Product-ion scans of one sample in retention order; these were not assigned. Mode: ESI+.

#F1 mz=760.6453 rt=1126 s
743.4708 999
599.4390 391
463.3151 342
573.4274 150
183.9642 102
725.4695 101
465.3497 77
439.3740 67
489.3703 52
461.3973 44

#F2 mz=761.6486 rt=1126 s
744.4921 999
600.4513 334
464.3396 198
574.4459 157
463.3026 135
184.0084 129
599.4648 80
726.5117 70
466.3476 53
490.3264 44
573.4924 43

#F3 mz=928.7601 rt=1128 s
877.7424 999
910.6246 616
613.5461 395
893.7370 330
909.7031 261
875.7185 249
911.5823 228
599.4714 224
671.4965 145
645.4011 130
646.5811 106
648.4312 106
597.5875 105
337.1908 100
672.5572 97
631.5786 96
573.2458 92
611.3754 91

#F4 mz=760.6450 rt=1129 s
743.5010 999
599.4448 413
463.3265 377
573.4733 182
183.9813 110
439.3095 96
465.3517 92
489.3308 81
725.4501 80
461.4158 42
519.3680 42

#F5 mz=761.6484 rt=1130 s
744.4816 999
600.4659 317
464.2943 211
574.4264 147
183.9805 123
463.2911 111
599.4661 72
726.4964 70
490.3521 68
440.3648 64
466.4407 51
573.4673 41

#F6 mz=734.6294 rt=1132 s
573.4142 999
437.2313 506
717.5085 437
463.2375 382
699.2305 246
439.5022 162
184.0460 146
465.4736 134
489.3009 100
461.4259 89
547.4350 89
285.2817 71
261.3233 41
463.7540 41

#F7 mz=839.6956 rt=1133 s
822.5715 999
821.5574 252
598.4100 233
597.4213 220
804.5148 115
544.3884 100
600.4129 95
596.4294 93
541.4324 84
572.4266 77
542.3745 74
570.4030 67
599.4311 67
543.3570 65
546.3539 60
595.3380 58
571.4235 55
545.4185 54

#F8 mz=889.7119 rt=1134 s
872.5463 999
596.2941 340
544.5049 245
543.3724 195
595.3671 190
570.4471 186
594.4846 122
593.5089 110
569.2935 105
648.5220 92
337.2669 88
317.1988 87
592.5154 86
646.6342 79
854.6019 78
598.5402 71
635.4254 69
871.5071 69

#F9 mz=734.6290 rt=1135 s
717.6469 999
573.0654 482
463.1883 438
699.7664 432
439.4306 371
437.3529 267
461.2691 246
489.1935 184
519.2242 162
423.1487 136
465.2448 129
183.9702 109
463.8541 104
478.4577 94
601.5548 82
546.9213 59
260.8929 41
499.3686 40

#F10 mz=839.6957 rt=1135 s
822.4949 999
598.4105 330
597.3810 228
821.4718 166
600.4380 110
804.6749 105
542.4022 95
572.4065 94
544.3763 93
541.4241 74
543.3840 72
599.4748 61
595.4345 60
546.5190 59
337.2695 59
545.4670 57
596.3577 51
570.4262 48

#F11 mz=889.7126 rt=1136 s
872.6306 999
596.3688 400
544.4597 302
543.3821 233
595.3878 224
570.4552 182
569.3889 176
337.2239 144
594.4494 135
648.4637 133
854.5004 128
593.4520 118
568.3561 101
592.3662 95
647.2935 92
622.3911 87
609.4619 84
567.4243 82

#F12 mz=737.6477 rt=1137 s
576.4272 999
464.3452 721
440.3383 582
463.3146 400
439.2968 362
575.5773 224
720.3461 131
466.2978 110
438.4272 55
264.2219 49
201.1801 48
263.0867 41

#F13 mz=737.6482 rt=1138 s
576.3992 999
464.3148 844
440.3073 567
439.3256 452
463.2994 444
575.4377 256
466.3551 129
720.4697 99
465.3793 79
438.3353 65
245.1394 41

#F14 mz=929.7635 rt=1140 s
911.7466 999
649.5812 781
647.5977 646
878.6943 377
675.4362 267
461.5166 250
447.4240 238
912.5711 221
861.1592 211
460.4931 180
311.1078 179
600.4681 171
665.4530 164
751.8233 151
601.6361 147
577.3212 143
897.9482 141
911.0516 139

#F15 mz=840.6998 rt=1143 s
822.5303 999
598.4406 331
823.5414 253
597.5101 154
542.4121 113
804.5392 109
600.5160 102
572.4109 95
544.4525 94
599.4596 89
596.4692 75
541.3799 72
546.3998 70
543.4269 69
570.4219 56
545.4558 55
337.2473 55
571.3940 54

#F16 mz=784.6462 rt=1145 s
439.3326 999
767.6934 426
599.6813 283
669.2249 242
463.4383 182
184.1702 158
623.6165 148
511.2718 139
311.1260 125
215.1504 109
574.7335 83
601.5983 81
201.2122 73
767.0159 70
337.2899 67
725.5295 67
517.6144 60
264.7058 58

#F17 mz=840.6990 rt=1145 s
822.5681 999
598.4113 335
823.5732 279
597.4579 152
542.3950 112
544.4053 112
600.4603 109
599.4706 109
804.5975 103
572.4112 84
596.4745 79
543.4491 76
541.4056 76
546.3958 70
570.4552 64
545.4171 59
571.4744 57
337.2133 52

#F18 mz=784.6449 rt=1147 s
439.4423 999
767.3041 747
560.5790 579
390.4740 333
556.5040 257
517.6954 212
491.3248 153
623.2593 146
503.3459 133
651.6171 110
725.3536 107
243.1037 98
571.5756 90
766.5027 83
311.3521 79
601.7228 76
481.1853 57
413.7321 48

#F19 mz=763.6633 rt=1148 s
746.5090 999
602.4552 818
466.3376 441
464.3113 432
463.3563 310
465.3313 296
601.5372 259
574.4396 236
492.4008 147
728.4641 147
576.4926 102
491.3875 90
573.4518 89
183.9759 60
548.4562 59
490.3655 53
520.3909 53
494.3817 43

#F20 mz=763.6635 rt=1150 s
746.5164 999
602.4219 894
466.3378 470
464.3449 382
465.3860 279
463.3564 266
574.4375 224
601.4973 209
492.3589 191
728.5319 177
576.4001 115
490.3051 98
548.5615 77
491.3355 66
573.4127 63
184.0300 60
546.3362 57
520.3184 49

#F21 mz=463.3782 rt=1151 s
319.2422 999
263.1465 868
126.9396 366
245.1110 353
134.9931 302
120.9932 256
201.0310 249
175.0310 243
163.0098 230
148.9999 215
132.9493 201
161.0262 197
389.2847 183
189.0941 180
108.9301 175
147.0204 167
177.0513 143
123.0522 122

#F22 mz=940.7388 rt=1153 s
595.3997 999
923.5749 879
645.4037 557
337.2015 435
647.3960 390
621.5261 169
643.4320 162
597.4495 152
335.3286 130
649.3867 91
620.8553 72
341.1556 69
594.3512 66
627.5167 62
615.5508 58
317.2614 57
671.6491 57
449.3100 53

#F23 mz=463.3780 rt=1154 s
319.2021 999
263.1819 980
126.9197 471
245.1315 360
134.9918 345
201.0612 270
148.9846 269
175.0288 266
120.9644 259
163.0234 254
132.9127 215
389.3236 215
161.0237 210
147.0045 195
177.0824 156
189.0241 152
108.9369 141
122.9524 140

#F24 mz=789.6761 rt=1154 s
772.5318 999
183.9606 542
492.3287 244
491.3556 205
600.4440 186
574.4377 158
185.0961 89
602.4291 69
599.3795 59
754.5784 58
546.5317 51
520.5701 51
573.4132 50
572.3920 50

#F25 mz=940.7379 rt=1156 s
923.5245 999
595.4546 870
647.4366 399
337.2675 211
643.3806 204
645.3960 202
621.5356 177
335.2371 174
311.2286 137
597.5480 124
385.3068 98
924.2028 96
594.6919 83
287.0574 60
367.4301 59
619.7053 51
441.2690 49
309.1711 47

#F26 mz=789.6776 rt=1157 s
772.5092 999
183.9958 494
600.4614 322
492.3105 270
574.4453 163
491.3130 150
599.3890 125
184.9675 119
754.4490 92
602.4951 90
573.5004 88
518.3520 63
546.3450 51
520.4333 51
490.3393 48
572.4366 42

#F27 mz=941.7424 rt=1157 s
924.5690 999
596.3918 880
595.3867 690
337.2582 313
648.4171 267
622.4357 201
646.4415 194
647.3910 192
645.4374 148
621.4857 131
923.4749 130
311.1130 110
620.3072 106
644.4492 102
335.2602 99
338.3416 96
598.5027 89
597.3922 67

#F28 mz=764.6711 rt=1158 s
747.5065 999
603.4702 936
465.3560 599
602.4604 545
466.3408 523
464.3439 470
467.3215 403
575.4561 297
729.5546 219
746.4971 210
463.3029 205
574.4543 173
492.3549 168
601.4892 142
623.4188 135
493.3890 135
577.3951 129
491.3742 122

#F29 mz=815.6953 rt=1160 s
798.4866 999
797.5297 890
599.4855 353
517.3616 271
600.4681 223
518.4102 164
573.4718 150
519.4529 136
597.4664 134
598.4899 130
571.4224 124
779.5682 96
574.4637 95
780.5285 93
572.4764 86
520.4450 73
545.4443 67
543.4656 51

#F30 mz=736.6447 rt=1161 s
575.4598 999
463.3088 956
439.3361 885
719.3966 114
465.3270 112
263.1391 75
437.2721 63
519.4777 42

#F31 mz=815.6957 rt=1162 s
798.5562 999
797.5759 620
599.4581 276
600.4597 269
517.4108 236
518.3901 131
598.4400 123
519.4370 110
573.4366 107
597.4113 106
574.4899 105
780.5633 95
520.4044 80
572.4445 79
571.4590 71
779.5946 68
545.4064 66
546.3549 52

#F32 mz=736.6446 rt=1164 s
575.4210 999
463.3151 973
439.2693 855
465.3113 109
719.3255 92
263.1790 67
437.3364 48
519.3144 44

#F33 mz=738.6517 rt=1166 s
577.4376 999
465.3576 626
464.3819 601
440.3489 553
441.3159 496
576.5013 415
439.3213 298
463.3940 229
721.3675 144
575.4767 99
466.3664 86
467.3260 79
264.1678 57
263.2225 51

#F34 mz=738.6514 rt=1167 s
577.4446 999
464.3434 747
465.3194 689
440.3767 616
576.5077 511
441.3318 469
439.3658 280
463.3312 230
721.3801 188
575.5835 118
467.3895 102
466.3365 77
438.3150 59

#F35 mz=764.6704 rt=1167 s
747.4901 999
603.4950 783
602.4643 462
465.3241 438
466.3583 418
467.3428 362
464.3687 343
575.3972 290
577.4020 265
729.4857 206
463.3672 181
491.3752 161
574.4634 161
492.3642 160
576.4993 159
746.5189 143
493.3711 140
549.3854 126

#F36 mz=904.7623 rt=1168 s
853.4925 999
887.5676 534
575.3297 344
886.7834 289
851.3648 260
851.8654 244
869.3161 218
621.5656 212
647.6284 170
741.5809 150
648.5363 145
574.5856 140
615.5513 123
573.4931 121
532.4538 121
548.6929 116
596.5794 109
625.5925 107

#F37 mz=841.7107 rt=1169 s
823.5713 999
824.5732 249
599.4714 235
597.4565 142
543.3879 135
545.4376 110
805.5161 104
571.4221 87
573.4581 80
598.4610 75
569.4156 63
600.4506 63
572.4355 47
601.4200 45
544.4341 44

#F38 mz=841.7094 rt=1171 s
823.5923 999
824.5692 508
599.4875 269
597.4131 181
543.4207 172
545.3922 137
600.4855 118
598.4881 107
573.4507 101
571.4060 96
805.5234 94
569.4236 79
544.4195 70
572.4550 69
546.4058 57
806.6052 53
574.4463 48
570.4782 43

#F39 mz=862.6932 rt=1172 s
845.4165 999
521.4835 559
517.4547 545
621.5699 308
595.3270 295
619.4138 246
580.3184 235
623.5394 231
205.1779 205
565.3226 180
313.1262 170
467.5534 163
283.0434 160
567.7824 148
846.0217 133
582.4491 123
543.6342 118
311.1682 113

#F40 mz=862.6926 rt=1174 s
845.4386 999
517.4117 431
620.9652 258
462.1651 227
623.7388 224
596.5865 222
595.6266 215
750.3527 186
642.4846 171
383.3555 133
647.4185 128
311.2755 125
335.1585 107
621.5317 105
843.9051 100
597.3711 95
543.3237 94
787.1404 89

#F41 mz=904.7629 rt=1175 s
887.5842 999
853.6909 797
886.6913 351
869.7571 304
559.4695 301
622.5417 289
309.3758 220
605.4868 202
313.3112 189
577.5629 187
693.4001 163
574.4697 161
609.5062 160
624.4711 155
613.5616 145
704.4493 141
597.4236 140
648.5471 137

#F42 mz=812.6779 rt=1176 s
795.4885 999
467.4749 275
515.2990 261
571.3869 232
337.4133 217
573.3465 154
530.3400 117
463.7193 114
545.0856 104
543.3514 103
200.9156 102
711.3776 99
541.3602 97
569.5836 96
777.6234 90
796.0457 89
597.7572 88
539.4100 80

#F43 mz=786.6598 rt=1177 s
769.5148 999
184.0653 512
601.3298 237
439.4244 135
597.6371 131
751.4925 128
575.6613 122
519.5107 118
491.2660 111
625.5672 109
599.3917 108
319.3298 102
287.1284 91
530.3262 74
545.2226 73
268.9267 72
495.5085 64
465.4802 63

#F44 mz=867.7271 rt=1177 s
849.5325 999
850.5515 711
569.4316 237
597.4069 192
599.4227 165
571.4059 162
598.4694 108
570.3959 102
600.4326 98
573.4960 98
572.4412 96
831.5472 89
595.4456 79
832.5696 60
601.4037 47
596.3997 45

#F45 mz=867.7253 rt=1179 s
850.5716 999
849.5765 588
569.4524 171
571.3948 146
597.4086 132
598.4622 127
599.5184 126
570.4495 123
572.4309 93
600.4611 80
573.4281 71
832.6483 71
595.4534 63
831.6151 53
596.4052 45
574.3946 45

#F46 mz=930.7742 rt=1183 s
913.6552 999
877.7903 386
879.4244 273
895.6286 257
648.4537 245
879.9885 237
912.6866 219
599.7881 181
370.4132 112
795.4061 94
819.7742 79
476.1507 69
647.2315 68
259.1310 65
771.5970 62
637.2198 62
706.0515 60
660.5073 57

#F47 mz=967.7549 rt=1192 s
622.4772 999
621.4233 958
950.6677 956
648.4690 590
647.4445 518
646.4053 376
645.4323 365
337.1865 310
949.6243 272
311.1681 134
293.1578 110
335.2145 105
670.4330 102
623.4352 85
669.4667 84
312.1691 78
672.5679 73
336.1288 69

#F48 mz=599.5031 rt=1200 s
319.1799 999
263.1744 707
337.2163 447
317.2181 288
245.2468 287
525.3705 243
339.2106 240
175.0206 229
161.0081 200
162.9763 197
338.2018 192
318.1823 175
149.0125 158
543.4231 148
172.9554 142
249.1085 135
177.0348 134
189.0133 128

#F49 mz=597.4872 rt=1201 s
337.1798 999
317.2341 630
319.1883 285
173.0154 184
261.1610 175
243.1988 163
523.3668 153
263.1568 151
161.0275 140
158.9892 138
339.3279 128
175.0305 124
144.9861 112
146.9511 112
163.0144 100
335.1628 98
505.4037 98
149.0338 88

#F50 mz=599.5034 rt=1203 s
319.2200 999
263.1089 651
337.2083 381
245.1561 256
162.9865 244
317.2309 235
525.4915 233
175.0447 206
338.2161 204
161.0095 195
148.9975 178
339.2302 160
189.0636 138
318.1752 136
543.4136 135
301.2124 128
146.9564 118
507.4407 116

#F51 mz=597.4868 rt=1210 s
337.2497 999
317.1895 511
319.1828 268
243.1218 200
263.0956 158
261.1560 151
173.0524 138
523.4247 127
161.0118 124
339.2262 121
175.0202 114
338.2354 113
158.9899 110
505.4312 95
245.1582 95
144.9344 92
146.9363 88
335.1570 87

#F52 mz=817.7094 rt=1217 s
800.5620 999
600.4658 262
520.4115 240
519.4332 190
799.5947 179
599.4922 162
574.4320 147
546.4135 109
782.5483 92
573.4313 81
602.4734 79
545.3721 74

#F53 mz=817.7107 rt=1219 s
800.5973 999
520.4307 301
600.4893 248
574.4496 142
519.4538 142
599.5121 118
546.3891 100
573.4772 68
782.4962 66
602.4516 65
799.8046 64
545.3738 45
548.3583 45
572.4915 41

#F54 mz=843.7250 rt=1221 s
826.5549 999
825.5887 823
545.4222 307
599.4748 271
600.5112 223
546.4125 212
573.4680 170
571.4189 162
574.4361 125
572.4534 110
808.5417 89
547.4590 88
807.5383 81
601.4801 77
597.4097 71
575.4867 68
598.4344 64
548.4578 63

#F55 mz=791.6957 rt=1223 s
774.5515 999
574.4612 724
576.4077 634
602.4066 614
494.3781 450
520.4561 429
493.2944 383
573.4251 309
518.3616 236
519.3904 225
575.4478 220
492.3025 210
548.5458 192
546.3134 180
756.4884 119
547.5455 102
601.2876 100
517.3010 92

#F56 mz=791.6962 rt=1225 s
774.5703 999
574.4881 697
576.4243 596
494.3849 544
520.4454 475
602.5605 432
493.4415 370
518.4123 336
519.3820 303
548.5518 266
492.4245 216
573.4532 215
491.3470 157
756.6276 154
517.3417 144
546.3606 143
575.4604 136
601.4122 132

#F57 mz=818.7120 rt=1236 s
801.5323 999
800.5968 807
520.3883 299
600.4795 282
574.4673 213
601.4098 195
521.3874 171
519.3846 165
575.5350 139
546.4402 139
602.5060 130
783.5709 130
576.4958 128
573.4954 93
547.4524 90
545.4113 74
782.5093 74
518.4078 74

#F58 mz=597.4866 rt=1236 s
337.2199 999
317.2145 668
319.2289 332
261.1334 189
243.1090 186
263.1141 182
175.0225 173
523.3878 164
173.0106 153
161.0122 150
311.1702 144
339.1916 124
505.4101 123
162.9710 113
335.2604 111
159.0054 110
146.9788 108
149.0173 105

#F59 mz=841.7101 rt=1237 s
824.5410 999
600.3326 240
574.4492 218
576.5300 137
570.4632 107
575.6144 94
602.4725 85
573.5225 83
520.4156 80
598.4008 79
806.4819 77
544.4952 73
599.3292 61
823.2169 58
823.8400 54
548.6756 53
496.4784 53
543.4024 50

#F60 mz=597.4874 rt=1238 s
337.1938 999
317.2069 759
319.1975 318
263.1673 218
261.1681 200
243.1273 196
523.3813 175
173.0170 156
175.0655 137
158.9641 131
161.0308 131
335.2594 122
162.9665 121
144.9912 116
339.1959 116
189.0141 111
149.0116 110
299.1772 107

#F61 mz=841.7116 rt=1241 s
824.5309 999
574.4773 335
600.3866 197
576.4949 170
575.4811 157
573.4797 149
806.4993 130
544.4476 116
496.3335 95
572.4692 90
570.5369 76
519.3472 75
599.4515 73
495.3713 67
598.4971 53
624.5312 51
543.4195 50
311.1152 46

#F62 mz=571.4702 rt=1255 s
311.1936 999
337.2271 764
313.2228 499
317.2151 440
319.2352 400
217.1198 279
175.0444 270
263.1144 262
134.9616 237
497.4065 220
291.1598 211
235.1207 203
160.9768 180
245.1223 174
243.1357 174
173.0204 167
479.3510 163
146.9781 162

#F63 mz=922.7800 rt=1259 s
905.5862 999
600.4552 354
601.4526 300
624.4724 187
625.4557 164
599.4742 133
887.5901 82
575.5390 47
602.5192 42

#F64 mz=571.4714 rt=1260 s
311.2156 999
337.1870 727
313.1888 530
317.1939 510
319.1807 361
263.1705 249
161.0285 245
217.0974 240
291.2186 202
497.3634 197
235.0992 197
243.1572 197
162.9912 191
175.0401 187
147.0851 185
339.2130 175
309.2127 169
173.0067 163

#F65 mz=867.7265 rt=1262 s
850.2886 999
850.8306 474
522.3561 400
600.4242 394
599.3220 185
521.3326 181
570.4050 170
595.5352 150
832.7424 140
572.3696 133
574.5076 127
832.1032 114
602.6175 114
573.4888 106
596.4415 90
336.9931 86
594.3676 84
313.2533 84

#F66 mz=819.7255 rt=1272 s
802.5754 999
521.4175 553
547.4616 525
574.5111 522
801.5777 517
548.4224 492
522.4064 490
602.4361 484
573.4580 462
576.4235 416
601.4628 378
546.3701 313
545.4139 300
575.4879 281
520.3917 261
519.3758 255
784.5773 133
577.5179 114

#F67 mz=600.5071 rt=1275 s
319.2289 999
263.1424 654
320.2196 355
245.1254 265
337.2143 234
162.9999 216
175.0613 205
264.1603 195
525.4381 182
161.0258 164
148.9955 163
339.2186 155
526.4542 126
177.0379 122
189.1552 118
338.1997 109
543.3816 107
317.2632 106

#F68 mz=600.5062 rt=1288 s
319.1637 999
263.1229 600
320.1630 393
245.1230 258
337.1750 241
174.9673 241
264.1830 193
163.0161 155
161.0141 147
149.0918 135
526.4135 134
525.4305 121
338.2229 110
339.1645 106
317.2253 100
543.4606 100
172.9738 95
199.0681 90

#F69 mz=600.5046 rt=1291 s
319.2252 999
263.1281 643
320.2574 352
337.2539 295
245.1833 225
175.0658 220
162.9876 191
161.0055 179
146.9605 146
339.3108 146
149.0089 134
264.1946 133
525.3851 131
301.1731 124
189.1078 110
338.2920 110
526.5519 105
317.1884 103

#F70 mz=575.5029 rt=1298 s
319.1814 999
263.1541 759
501.4218 296
237.1362 285
245.1006 282
239.0396 266
313.2235 245
175.0152 244
162.9955 232
134.9636 214
149.0063 192
161.0089 160
265.2974 156
320.1396 140
188.9918 140
177.0335 133
147.0021 127
158.9886 116

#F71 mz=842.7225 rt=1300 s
575.4116 999
825.5791 897
569.3580 234
545.3788 228
599.4763 201
573.4452 156
807.4373 156
601.4690 143
571.5404 143
547.4321 129
577.4031 112
543.5121 73
313.1392 64
597.5609 60
521.4389 52
339.4106 48

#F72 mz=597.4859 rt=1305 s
337.1866 999
317.1979 866
319.1888 364
523.3724 357
261.1573 277
243.1381 269
161.0051 256
541.3699 241
263.1174 224
505.4542 223
173.0070 207
339.2385 205
158.9362 167
175.0484 161
311.1966 149
299.1130 145
144.9487 141
162.9934 134

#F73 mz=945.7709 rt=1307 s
928.5759 999
600.5218 898
599.3993 629
624.4671 611
623.4625 340
313.3060 215
314.3292 179
672.5294 179
648.4960 171
311.2257 169
601.6581 125
650.5371 125
337.0833 118
671.4752 105
293.1818 102
294.2955 88
647.4029 86
368.2587 58

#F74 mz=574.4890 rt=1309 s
319.2212 999
320.3082 854
237.1194 648
263.1739 581
500.5268 481
238.1354 470
313.1980 394
134.9824 384
264.2169 373
163.0026 347
337.2275 315
338.2306 301
161.0373 297
314.3371 286
312.1877 283
148.9905 277
219.1350 258
518.4802 242

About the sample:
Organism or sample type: Mus musculus
Instrument: LTQ-FT Thermo Scientific
Genotype: wild type
Method: phospholipid positive mode LC-MS, FT-ICR
Material: hepatocyte lipid droplets
Treatment: fasted, normal chow diet
Title: MetaboLights MTBLS26 - GNPS Lipidomic analysis of lipid droplets from murine hepatocytes reveals distinct signatures for nutritional stress.
